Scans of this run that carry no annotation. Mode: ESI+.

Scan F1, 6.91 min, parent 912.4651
329.1563 7 / 350.2766 7 / 376.2615 7 / 386.2567 6 / 421.2664 7 / 432.2566 6 / 537.1537 8 / 546.8053 7 / 571.2555 6 / 574.9482 9 / 618.9396 8 / 627.2913 6 / 628.4633 8 / 632.3511 7 / 682.1794 6 / 684.3073 6 / 686.7930 6 / 706.3599 7 / 758.3372 6 / 769.3974 5 / 770.4083 6 / 796.6517 6 / 816.4187 6 / 848.3666 7 / 868.4883 4 / 868.7720 6 / 880.8104 8 / 912.4597 100

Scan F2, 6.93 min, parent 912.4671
277.1438 7 / 295.0890 6 / 336.1331 7 / 341.2060 7 / 386.2840 6 / 412.2503 6 / 432.2674 9 / 451.2515 6 / 452.9104 6 / 457.3050 7 / 465.2816 7 / 480.1848 6 / 497.1186 6 / 624.3535 7 / 631.3403 6 / 644.2330 6 / 705.6722 7 / 722.3930 8 / 722.4305 6 / 723.3884 6 / 759.3314 6 / 762.3289 7 / 803.8301 6 / 822.9078 6 / 824.2101 6 / 833.4813 7 / 843.6656 6 / 912.4562 100

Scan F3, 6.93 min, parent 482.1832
118.0907 6 / 150.0900 7 / 153.0549 6 / 183.0367 9 / 210.8473 6 / 294.7062 7 / 295.1471 6 / 299.2267 7 / 301.1682 6 / 307.0931 6 / 319.6638 7 / 372.2608 8 / 381.7830 6 / 391.4648 7 / 407.0337 8 / 408.2272 39 / 409.2292 17 / 410.2328 13 / 444.1999 100 / 445.2070 39 / 446.1983 79 / 447.2034 18 / 447.2691 7 / 448.1941 21 / 448.2968 7 / 449.2003 10 / 462.8077 7 / 480.1802 36

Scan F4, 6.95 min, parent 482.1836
128.9470 3 / 177.1582 3 / 246.0169 3 / 267.0457 4 / 287.1329 3 / 336.3232 4 / 348.2534 3 / 365.8567 4 / 368.9354 4 / 372.2505 5 / 373.2679 3 / 387.7331 3 / 406.2043 3 / 408.2260 32 / 409.2276 15 / 410.2278 8 / 411.2231 4 / 412.2467 3 / 422.1980 3 / 444.2026 100 / 445.0402 3 / 445.2065 23 / 446.1999 84 / 447.2018 11 / 448.1973 16 / 480.1796 19 / 480.2610 3 / 482.1795 23

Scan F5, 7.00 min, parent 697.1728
193.0774 8 / 226.9626 10 / 253.2335 10 / 270.3178 9 / 327.1841 8 / 385.1730 10 / 401.0887 9 / 415.1228 11 / 419.1170 16 / 420.1062 13 / 421.1236 13 / 448.2717 11 / 459.1084 10 / 465.1488 10 / 480.2069 9 / 548.1047 10 / 559.2165 14 / 581.2036 9 / 617.2094 41 / 618.2004 25 / 619.2040 10 / 624.5577 10 / 661.1835 40 / 662.1965 36 / 663.1844 25 / 664.1895 14 / 677.1982 9 / 697.1665 100

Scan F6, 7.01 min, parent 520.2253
98.9731 11 / 151.9293 12 / 153.0501 19 / 164.0631 11 / 180.1016 18 / 186.1079 27 / 187.1172 12 / 198.1112 56 / 200.1180 12 / 220.0919 14 / 267.0228 11 / 280.1156 100 / 281.1543 12 / 332.2700 12 / 384.2563 11 / 386.2208 15 / 388.2622 12 / 420.2023 16 / 422.1985 12 / 448.3392 13 / 457.2244 13 / 482.2196 11 / 486.1481 14 / 503.2126 11 / 517.3682 29 / 518.1968 14 / 518.3704 27 / 518.4249 32

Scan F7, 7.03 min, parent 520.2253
109.0484 4 / 153.0521 7 / 182.0797 4 / 198.1111 24 / 199.1175 6 / 220.0940 5 / 221.1020 4 / 250.1039 7 / 253.0988 4 / 270.3279 5 / 280.1155 39 / 280.1685 4 / 281.1161 6 / 350.1924 6 / 380.1947 4 / 448.2512 5 / 466.2319 5 / 467.2249 4 / 468.2362 4 / 479.9719 4 / 484.2339 5 / 502.2167 4 / 505.2166 4 / 510.0045 4 / 517.3685 31 / 518.1887 9 / 518.3715 20 / 520.2185 100

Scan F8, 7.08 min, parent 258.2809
138.8886 5 / 161.1372 7 / 172.0407 6 / 187.0332 7 / 187.0903 5 / 189.1658 11 / 190.9926 6 / 196.9243 6 / 200.0649 7 / 205.0902 6 / 208.9850 9 / 209.0396 7 / 209.1605 6 / 214.9204 6 / 215.9708 6 / 216.9401 6 / 218.9425 5 / 234.9295 6 / 236.9469 6 / 241.9539 5 / 243.9332 6 / 256.2599 4 / 256.2925 10 / 258.2784 100

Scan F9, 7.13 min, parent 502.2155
143.1070 4 / 145.0253 4 / 162.1315 3 / 184.0373 4 / 218.0965 3 / 353.2072 3 / 368.2376 4 / 381.3209 4 / 384.2324 13 / 385.2273 7 / 386.2269 9 / 406.2111 5 / 414.2497 3 / 420.2073 13 / 421.2076 7 / 422.2014 13 / 423.2110 8 / 436.1972 4 / 456.2020 3 / 464.1824 3 / 466.2341 10 / 467.2256 5 / 468.2209 4 / 468.2673 3 / 482.2206 11 / 500.2895 4 / 500.3261 3 / 502.2083 100

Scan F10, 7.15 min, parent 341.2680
133.0635 5 / 135.0800 5 / 153.9799 6 / 203.1111 8 / 207.1027 7 / 207.1475 5 / 208.1053 9 / 208.9475 5 / 230.2629 6 / 248.9321 5 / 264.2238 5 / 266.2139 5 / 273.0673 5 / 274.9684 5 / 275.2357 5 / 277.0250 6 / 282.9128 5 / 294.2184 6 / 295.1613 7 / 295.2024 6 / 306.0587 6 / 307.1390 6 / 316.8735 5 / 323.2507 5 / 330.3929 7 / 339.0922 5 / 339.2828 5 / 341.2646 100

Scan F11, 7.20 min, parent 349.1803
184.9105 6 / 215.1046 5 / 235.1327 5 / 245.1812 6 / 252.1675 5 / 265.8795 6 / 270.3311 10 / 280.8977 5 / 304.1534 5 / 332.1824 6 / 346.2693 7 / 347.1402 6 / 347.2064 5 / 349.1772 100

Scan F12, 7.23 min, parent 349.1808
110.0985 4 / 112.1230 3 / 120.0828 3 / 159.0771 3 / 177.1292 3 / 216.9195 3 / 220.9570 4 / 226.1797 3 / 233.1805 3 / 234.1846 3 / 235.1312 4 / 236.1196 3 / 249.1834 3 / 270.3169 5 / 271.1631 3 / 274.8858 3 / 282.9028 5 / 284.0623 3 / 288.9234 3 / 298.1472 4 / 298.8590 3 / 300.9167 3 / 307.1320 3 / 309.2004 3 / 323.2221 3 / 333.2317 3 / 333.2753 3 / 349.1768 100

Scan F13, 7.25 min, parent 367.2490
122.0513 9 / 129.1393 10 / 139.0622 7 / 166.0886 9 / 186.9242 8 / 195.1030 9 / 209.2007 10 / 222.1568 8 / 233.1866 8 / 236.1349 8 / 253.1578 8 / 265.1386 100 / 266.1446 24 / 267.1483 12 / 267.1884 8 / 280.8677 8 / 287.3490 9 / 301.1756 8 / 307.2227 8 / 309.2074 8 / 319.2304 8 / 349.2391 12 / 350.2694 10 / 364.8611 8 / 365.1537 14 / 365.2170 10 / 365.2892 8 / 367.2439 65

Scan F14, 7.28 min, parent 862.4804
210.1488 9 / 211.1541 11 / 226.9526 11 / 229.1136 9 / 251.1981 10 / 313.1924 9 / 452.3437 9 / 513.2593 9 / 573.6658 9 / 594.2807 16 / 595.2599 12 / 601.4576 12 / 615.4445 11 / 621.2252 8 / 668.0469 9 / 714.7167 11 / 732.6693 10 / 752.8309 9 / 761.7257 13 / 779.8054 9 / 784.2469 9 / 787.8852 8 / 788.3602 10 / 797.2335 10 / 809.3086 10 / 811.8416 8 / 860.4601 9 / 862.4712 100

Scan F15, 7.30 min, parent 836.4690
85.8706 8 / 156.1039 7 / 182.0676 8 / 226.9422 11 / 270.2010 8 / 290.2102 6 / 301.1833 7 / 312.1892 7 / 364.8334 6 / 397.3017 8 / 439.2202 9 / 444.1929 10 / 467.2806 6 / 513.3177 7 / 527.2622 7 / 593.2968 7 / 593.6195 6 / 610.3179 18 / 682.3267 12 / 749.6721 7 / 760.8358 6 / 764.4568 22 / 765.4601 17 / 766.4522 6 / 767.4766 8 / 772.7458 6 / 834.4445 8 / 836.4581 100

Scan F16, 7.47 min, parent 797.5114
201.0343 5 / 309.2445 5 / 315.1038 7 / 341.0815 4 / 348.1644 6 / 371.1447 6 / 373.1129 6 / 375.1084 4 / 375.3036 7 / 376.2403 4 / 376.3169 17 / 386.1985 5 / 410.2398 5 / 437.2537 5 / 446.2195 4 / 447.2192 4 / 448.2119 9 / 506.8404 5 / 527.3235 6 / 565.3490 4 / 583.3112 5 / 611.3456 4 / 639.3632 11 / 717.7102 4 / 719.8286 4 / 723.4274 12 / 795.5219 6 / 797.5023 100

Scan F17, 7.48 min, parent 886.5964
215.0590 5 / 226.9527 6 / 232.1270 6 / 244.0573 6 / 276.1609 8 / 315.0373 6 / 346.1914 6 / 364.2331 6 / 446.2138 5 / 457.6675 7 / 460.2771 10 / 460.3128 4 / 461.2662 6 / 462.1897 4 / 621.0267 6 / 633.2581 6 / 634.8217 6 / 729.5264 5 / 756.5818 9 / 800.3195 8 / 800.8939 6 / 805.7114 6 / 836.6573 7 / 843.9905 8 / 844.4821 6 / 884.5663 6 / 886.5850 100

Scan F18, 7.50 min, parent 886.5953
165.1258 7 / 204.0854 6 / 322.1978 7 / 331.2078 7 / 341.1812 6 / 376.3148 11 / 460.2785 13 / 462.2923 6 / 463.2288 7 / 537.8104 6 / 550.7839 6 / 593.7128 6 / 618.7432 7 / 631.9525 8 / 667.3382 6 / 704.5169 8 / 719.7122 6 / 728.9417 6 / 748.4859 8 / 758.6702 7 / 763.0128 7 / 826.2252 6 / 841.4586 6 / 841.6632 6 / 844.5413 6 / 858.6200 7 / 879.7675 7 / 886.5867 100

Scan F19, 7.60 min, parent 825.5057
107.0850 11 / 207.0473 10 / 237.1116 9 / 251.1983 8 / 270.8977 8 / 299.1344 9 / 315.1046 11 / 321.1429 8 / 321.2057 11 / 324.1997 9 / 326.2457 9 / 359.0178 9 / 453.2060 19 / 509.2690 39 / 510.2704 10 / 511.2887 12 / 527.2663 9 / 544.2372 13 / 555.2491 10 / 653.3476 10 / 723.3917 23 / 725.3870 14 / 751.4218 27 / 752.4137 19 / 752.4928 9 / 753.2355 9 / 823.4863 9 / 825.4996 100

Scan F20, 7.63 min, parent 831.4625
158.9691 18 / 259.0823 17 / 288.9227 14 / 290.1935 16 / 310.9106 14 / 335.1819 21 / 336.1829 15 / 343.1864 23 / 352.2840 16 / 386.3316 15 / 410.2490 15 / 463.1682 17 / 473.1028 20 / 498.6916 17 / 552.6532 15 / 567.2698 19 / 574.1237 14 / 590.9364 16 / 602.3270 16 / 608.3157 17 / 687.3968 20 / 689.3887 38 / 733.4009 28 / 735.3871 19 / 786.8187 15 / 813.4950 16 / 829.4761 19 / 831.4534 100

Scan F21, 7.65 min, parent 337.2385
110.0360 2 / 120.0542 3 / 121.0614 8 / 151.0329 2 / 193.1199 7 / 221.1502 3 / 222.1583 14 / 223.1636 4 / 237.1440 4 / 238.1495 2 / 251.1590 2 / 262.1539 3 / 263.1612 100 / 264.1648 13 / 265.1623 2 / 291.1907 2 / 292.2355 2 / 319.2223 10 / 320.2272 3 / 321.2319 2 / 335.2223 3 / 337.2344 73

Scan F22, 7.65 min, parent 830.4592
147.1494 44 / 184.0076 31 / 240.9146 42 / 288.9223 30 / 315.1856 44 / 323.1647 29 / 334.2642 47 / 339.2497 42 / 358.1996 32 / 447.2992 42 / 513.1825 37 / 517.2349 36 / 535.2600 56 / 536.6700 36 / 565.7512 40 / 574.3094 33 / 601.3160 36 / 603.3334 35 / 607.4371 35 / 613.3207 40 / 620.2878 49 / 716.3617 32 / 720.3359 29 / 733.3878 100 / 736.4073 29 / 746.7595 33 / 789.3047 32 / 827.4942 35

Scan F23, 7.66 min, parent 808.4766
111.0780 15 / 116.0772 15 / 201.0343 14 / 276.1080 14 / 318.1899 33 / 357.1532 22 / 373.1077 22 / 384.9869 18 / 385.1889 18 / 411.2008 14 / 413.2132 17 / 463.3351 18 / 467.2745 29 / 485.2404 19 / 495.2672 24 / 497.1960 18 / 509.2765 15 / 526.2922 16 / 565.3192 15 / 580.3124 28 / 581.3424 24 / 582.3234 16 / 585.2745 19 / 613.3296 46 / 637.3466 15 / 696.7398 15 / 721.4072 14 / 808.4714 100

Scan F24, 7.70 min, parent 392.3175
134.1286 6 / 143.0475 5 / 150.0902 6 / 178.1242 11 / 192.1385 5 / 206.1118 6 / 208.1599 6 / 220.1666 14 / 221.1738 33 / 222.1775 15 / 236.1624 8 / 237.1653 6 / 238.1768 8 / 243.1783 6 / 249.2129 7 / 250.1741 22 / 251.1822 6 / 262.1723 8 / 276.1897 5 / 291.1877 5 / 315.1822 6 / 345.1702 6 / 349.2721 5 / 374.3012 15 / 383.2122 6 / 390.2743 7 / 390.3755 5 / 392.3120 100

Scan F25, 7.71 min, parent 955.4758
145.0565 2 / 228.7432 2 / 334.2729 9 / 335.2829 4 / 370.2494 41 / 371.2526 12 / 372.2477 15 / 373.2472 3 / 406.2247 3 / 408.2262 3 / 410.2168 3 / 416.2782 36 / 417.2799 4 / 417.3382 3 / 418.2862 3 / 450.2381 2 / 452.2535 100 / 453.2579 15 / 454.2499 36 / 455.2532 9 / 488.2293 93 / 489.2329 30 / 490.2277 68 / 491.2296 22 / 492.2264 10 / 493.2234 4 / 493.2573 4 / 636.6988 3

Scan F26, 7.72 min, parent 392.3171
122.0545 2 / 136.0728 6 / 145.0925 2 / 151.0943 3 / 164.1070 4 / 177.1230 4 / 177.1478 4 / 178.1203 5 / 180.1005 3 / 192.1340 3 / 219.1665 4 / 220.1682 10 / 221.1736 50 / 222.1799 13 / 236.1605 21 / 238.1751 4 / 250.1776 20 / 251.1768 3 / 276.1964 4 / 277.1944 4 / 290.2057 5 / 291.2253 3 / 333.2900 2 / 361.2275 3 / 374.3027 20 / 375.3037 10 / 390.2945 4 / 392.3135 100

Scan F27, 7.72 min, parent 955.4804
334.2722 5 / 370.2498 53 / 371.2531 12 / 372.2470 14 / 373.2516 4 / 406.2263 3 / 416.2762 7 / 417.2797 2 / 452.2533 88 / 453.2561 27 / 454.2502 29 / 455.2525 7 / 488.2300 100 / 489.2320 22 / 490.2279 66 / 491.2303 14 / 492.2229 10 / 493.2265 3

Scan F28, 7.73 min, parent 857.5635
91.0518 4 / 178.1214 4 / 301.1780 4 / 334.2729 9 / 336.2774 4 / 343.1728 5 / 364.2752 5 / 370.2488 53 / 370.8728 5 / 371.2500 15 / 372.2488 21 / 391.3043 4 / 392.3114 9 / 406.2360 7 / 416.2738 8 / 452.2506 66 / 453.2566 23 / 454.2486 20 / 488.2307 100 / 488.3004 5 / 489.2349 32 / 490.2283 80 / 491.2304 19 / 492.2318 11 / 512.2772 5 / 706.8270 4 / 854.4531 6 / 855.4767 5

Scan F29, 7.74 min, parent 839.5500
147.1134 10 / 163.1139 10 / 305.9091 11 / 334.2725 9 / 369.2571 10 / 370.2512 49 / 371.2538 21 / 372.2502 19 / 373.2922 12 / 374.3008 100 / 375.3063 48 / 406.2133 14 / 408.2270 15 / 452.2534 61 / 453.2584 23 / 454.2556 18 / 461.2302 10 / 466.2435 13 / 469.2538 15 / 488.2296 63 / 489.2300 15 / 490.2241 47 / 490.9397 12 / 638.2067 10 / 758.2258 10 / 769.1215 11 / 769.3699 10 / 795.4853 11

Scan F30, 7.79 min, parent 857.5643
196.0456 6 / 235.1910 5 / 262.1729 11 / 263.1823 6 / 367.7800 6 / 370.2501 71 / 371.2511 28 / 372.2478 25 / 373.2467 22 / 388.3161 7 / 390.2965 13 / 391.2994 5 / 392.3097 23 / 406.2233 8 / 416.2755 7 / 452.2531 72 / 453.2560 14 / 454.2491 27 / 455.2494 7 / 488.2314 100 / 489.2312 33 / 490.2259 73 / 491.2278 27 / 492.2248 17 / 541.2430 7 / 734.4276 6 / 795.4849 5 / 855.5433 7

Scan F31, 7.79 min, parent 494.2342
262.1755 4 / 325.2258 4 / 333.1884 4 / 334.2737 10 / 335.2697 9 / 336.2910 4 / 353.1719 5 / 370.2451 6 / 371.2531 44 / 372.2484 100 / 373.2508 57 / 374.2541 5 / 393.3229 5 / 408.2725 4 / 409.2313 6 / 410.2158 7 / 428.9660 4 / 453.2552 24 / 454.2507 58 / 455.2547 39 / 456.2562 10 / 456.6638 4 / 490.2237 6 / 491.2252 34 / 492.2238 59 / 492.2946 4 / 492.3433 4 / 494.2350 6

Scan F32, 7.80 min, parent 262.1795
147.1182 5 / 149.0996 5 / 173.9307 7 / 174.9559 6 / 179.9643 4 / 181.9616 4 / 190.9843 5 / 198.9628 5 / 204.0000 6 / 242.1088 4 / 245.9299 5 / 250.1396 6 / 257.1542 5 / 259.2796 7 / 262.1777 100

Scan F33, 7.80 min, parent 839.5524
226.9498 8 / 270.2005 11 / 286.0921 7 / 370.2435 38 / 371.2539 17 / 372.2462 18 / 374.2997 100 / 375.3035 32 / 375.9342 8 / 376.3030 8 / 406.2196 15 / 416.2780 8 / 452.2526 42 / 453.2536 14 / 454.2465 22 / 455.1889 8 / 455.2498 13 / 464.7162 7 / 488.2285 72 / 489.2375 14 / 490.2274 22 / 624.3201 9 / 651.2858 7 / 701.7352 7 / 723.7113 8 / 725.8760 7 / 754.1537 8 / 766.9483 7

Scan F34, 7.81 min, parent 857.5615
201.0034 13 / 213.1165 10 / 243.1660 10 / 262.2025 12 / 309.1691 12 / 321.9032 10 / 370.2476 61 / 371.2509 14 / 372.2451 19 / 390.2923 16 / 409.2260 17 / 416.2982 12 / 452.2527 76 / 453.2492 24 / 454.2534 36 / 485.1796 9 / 488.2307 100 / 489.2296 41 / 490.2261 83 / 491.2214 20 / 492.2182 10 / 513.1650 9 / 567.6992 10 / 589.7423 11 / 708.3172 13 / 746.2165 11 / 777.4734 11 / 780.6956 10

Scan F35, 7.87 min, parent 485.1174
130.0844 2 / 174.9425 2 / 197.2285 2 / 215.2020 2 / 233.1074 2 / 234.8793 2 / 305.0807 2 / 305.2476 3 / 316.7704 2 / 334.2710 7 / 365.1527 2 / 370.2498 36 / 371.2512 11 / 397.6523 2 / 406.1591 2 / 406.2249 6 / 408.2395 2 / 414.1927 3 / 418.8966 2 / 428.0670 2 / 445.2396 2 / 452.2540 58 / 452.3141 3 / 453.2555 13 / 454.2476 2 / 482.3246 2 / 482.8056 2 / 485.1105 100

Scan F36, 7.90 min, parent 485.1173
130.1568 1 / 146.0842 1 / 225.9971 1 / 244.0977 1 / 247.1734 1 / 250.1676 1 / 273.1943 1 / 277.0381 1 / 286.1794 1 / 306.0202 1 / 332.9336 1 / 334.2680 2 / 362.9503 1 / 370.2494 18 / 371.2507 3 / 392.1351 1 / 406.2267 2 / 418.8683 1 / 452.2525 33 / 453.2554 2 / 454.2534 3 / 458.1487 1 / 463.6865 1 / 465.4067 1 / 482.8302 1 / 483.4008 1 / 483.4422 1 / 485.1121 100

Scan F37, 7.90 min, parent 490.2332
143.0951 4 / 144.1015 3 / 198.1129 3 / 216.9231 3 / 308.8958 4 / 309.3053 4 / 334.2714 21 / 335.2754 10 / 336.2795 4 / 370.2487 76 / 371.2514 26 / 372.2465 20 / 373.2504 8 / 374.2478 5 / 406.2262 4 / 408.2228 4 / 417.2760 5 / 417.3950 3 / 419.1290 3 / 452.2518 100 / 453.2545 26 / 454.2510 48 / 455.2527 14 / 487.1093 37 / 487.3428 3 / 488.1071 21 / 488.2279 28 / 488.2927 5

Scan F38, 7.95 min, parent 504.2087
145.1095 9 / 245.2343 10 / 324.8596 9 / 368.2354 16 / 370.2353 23 / 398.2429 10 / 406.2059 36 / 407.2029 15 / 408.2076 18 / 440.1828 13 / 441.1892 18 / 442.1837 92 / 443.1862 28 / 444.1798 39 / 446.1836 11 / 464.2292 10 / 466.2237 13 / 466.3352 10 / 468.2218 24 / 470.1794 27 / 471.1765 19 / 472.1721 21 / 474.5372 9 / 501.0927 9 / 501.2093 14 / 502.0912 14 / 502.2057 74 / 504.2014 100

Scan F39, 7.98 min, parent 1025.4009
368.2337 4 / 370.2300 3 / 404.2115 39 / 405.2132 10 / 406.2081 29 / 407.2108 8 / 408.2086 8 / 440.1889 2 / 442.1855 3 / 444.1847 2 / 450.2383 17 / 451.2404 5 / 452.2369 7 / 486.2142 78 / 487.2178 22 / 488.2111 60 / 489.2145 15 / 490.2101 7 / 491.2153 3 / 522.1916 95 / 523.1942 30 / 524.1887 100 / 525.1926 33 / 526.1852 34 / 527.1906 11 / 528.1823 3

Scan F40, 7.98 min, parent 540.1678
143.1429 12 / 224.9125 10 / 293.1952 9 / 344.8784 9 / 367.8892 10 / 370.8882 11 / 371.9584 13 / 404.2120 19 / 406.2107 13 / 407.2046 6 / 408.2161 14 / 440.1881 20 / 443.1838 8 / 444.2531 12 / 445.1681 8 / 446.1723 11 / 489.4723 9 / 491.9722 8 / 502.1870 14 / 503.1987 15 / 504.1872 29 / 505.2016 9 / 506.2273 13 / 507.4982 9 / 537.3855 11 / 538.1615 100 / 538.2994 9 / 538.3395 7

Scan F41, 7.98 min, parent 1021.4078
368.2354 6 / 404.2098 46 / 405.2108 14 / 406.2056 25 / 407.2102 3 / 408.2037 3 / 440.1899 4 / 442.1841 7 / 450.2367 19 / 451.2397 6 / 452.2371 4 / 486.2138 81 / 487.2176 20 / 488.2113 40 / 489.2120 10 / 490.2106 6 / 522.1900 100 / 523.1934 24 / 524.1874 88 / 525.1931 16 / 526.1867 20 / 527.1935 4

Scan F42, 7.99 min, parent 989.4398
334.2720 15 / 370.2472 33 / 371.2567 17 / 372.2506 12 / 404.2126 13 / 405.2222 11 / 406.2127 10 / 407.2084 9 / 409.1697 8 / 450.2345 12 / 452.2519 48 / 453.2543 21 / 454.2543 29 / 455.2558 8 / 486.2142 52 / 487.2057 9 / 488.2283 100 / 489.2307 31 / 490.2285 57 / 491.2269 21 / 492.2230 13 / 522.1924 22 / 523.1896 19 / 524.1853 41 / 525.1931 12 / 526.1868 18 / 527.1923 9 / 759.3936 8

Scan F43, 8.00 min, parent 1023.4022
368.2347 6 / 404.2101 38 / 405.2129 8 / 406.2070 18 / 407.2099 5 / 408.2036 4 / 440.1879 6 / 441.1860 3 / 442.1877 6 / 450.2356 26 / 451.2402 3 / 452.2358 6 / 486.2140 81 / 487.2185 23 / 488.2108 47 / 488.2840 3 / 489.2142 10 / 490.2088 7 / 491.2082 3 / 522.1918 100 / 523.1927 17 / 524.1884 88 / 525.1927 23 / 526.1871 28 / 527.1835 4 / 528.1825 4

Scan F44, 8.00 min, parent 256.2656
102.0782 3 / 209.7567 3 / 215.0387 4 / 216.1288 2 / 219.0735 3 / 233.0620 3 / 256.2623 100

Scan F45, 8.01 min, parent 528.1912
332.2677 6 / 354.8739 6 / 356.0146 6 / 368.2320 32 / 369.2350 34 / 370.2332 64 / 371.2367 28 / 372.2319 11 / 404.2138 7 / 405.2159 23 / 406.2064 89 / 407.2088 80 / 408.2042 51 / 409.2073 20 / 414.2741 5 / 444.1800 6 / 451.2421 5 / 452.2381 6 / 487.2175 9 / 488.2131 100 / 489.2125 57 / 490.2101 65 / 490.4809 6 / 491.2115 13 / 525.1907 31 / 526.0950 6 / 526.1869 71 / 528.1869 13

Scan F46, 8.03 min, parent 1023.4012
266.7695 6 / 333.2719 5 / 368.2316 12 / 370.2289 6 / 404.2102 30 / 405.2207 8 / 406.2079 36 / 406.7613 5 / 414.2484 5 / 444.1730 7 / 450.2347 10 / 451.2385 9 / 486.2129 60 / 487.2133 27 / 488.2098 56 / 489.2098 6 / 490.2079 6 / 522.1922 100 / 522.6077 8 / 523.1957 21 / 524.1882 85 / 525.1921 20 / 526.1843 20 / 575.7844 6 / 632.9277 8 / 685.6938 5 / 706.2339 6 / 903.1677 6

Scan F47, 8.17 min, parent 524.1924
256.9626 8 / 273.1660 9 / 313.2805 8 / 333.2607 8 / 368.2355 57 / 369.2396 12 / 370.2330 14 / 404.2086 67 / 405.2140 26 / 406.2069 51 / 407.2128 24 / 408.2008 16 / 429.1652 8 / 434.8848 10 / 435.1006 8 / 441.2082 8 / 486.2103 100 / 487.2178 34 / 488.2126 72 / 488.9921 12 / 489.2118 19 / 489.3135 8 / 490.2090 11 / 502.2983 11 / 505.3541 9 / 522.1902 53 / 522.5995 11 / 524.1862 66

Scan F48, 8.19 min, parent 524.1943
180.1191 8 / 226.9557 7 / 255.0773 9 / 306.1492 8 / 327.2061 8 / 332.2514 7 / 368.2343 25 / 369.2334 25 / 370.2354 13 / 371.2306 11 / 404.2097 61 / 405.2120 20 / 406.2070 52 / 407.2147 12 / 407.2512 7 / 451.2692 8 / 476.8289 8 / 486.2150 100 / 487.2146 28 / 488.2096 54 / 489.2138 36 / 490.2214 11 / 504.3568 8 / 507.4950 7 / 520.5538 9 / 521.3079 8 / 522.1888 50 / 524.1879 71

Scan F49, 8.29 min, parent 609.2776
158.9649 1 / 226.9486 2 / 239.1466 1 / 459.2168 2 / 476.2184 2 / 477.2236 3 / 486.2080 2 / 499.2131 2 / 503.2434 4 / 504.2512 2 / 516.2369 1 / 518.2292 2 / 521.2515 4 / 522.2518 2 / 531.2380 6 / 532.2376 2 / 549.2474 5 / 550.2562 7 / 551.2641 3 / 559.2308 5 / 560.2391 2 / 577.2433 1 / 582.2697 1 / 591.2553 2 / 592.2584 2 / 596.6113 1 / 606.8756 2 / 609.2705 100

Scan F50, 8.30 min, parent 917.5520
301.1724 42 / 370.2518 83 / 371.2601 49 / 406.2280 48 / 418.3039 43 / 433.9393 41 / 454.2682 68 / 455.2627 49 / 456.2533 57 / 457.2593 60 / 463.1472 42 / 478.0992 45 / 485.2937 42 / 485.3901 61 / 488.2312 70 / 490.2258 53 / 530.7759 49 / 641.9230 48 / 677.9763 43 / 703.3593 65 / 759.4156 42 / 789.9957 100 / 805.3846 51 / 808.0133 46 / 841.6917 46 / 843.3902 50 / 915.4842 43 / 917.5511 84

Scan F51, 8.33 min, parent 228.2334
79.0865 9 / 95.0877 6 / 97.0717 9 / 125.1337 7 / 142.1682 6 / 148.0249 6 / 154.1580 6 / 158.9668 5 / 189.9242 6 / 204.1138 8 / 210.2169 15 / 211.1573 6 / 211.2238 6 / 212.1417 6 / 228.2313 100

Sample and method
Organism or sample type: Cyanobacteria
Acquired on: maXis
Preparation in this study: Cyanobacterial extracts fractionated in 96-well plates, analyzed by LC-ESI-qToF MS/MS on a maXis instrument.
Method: LC-ESI-qToF MS/MS, maXis
Title: Cyanobacteria
Repository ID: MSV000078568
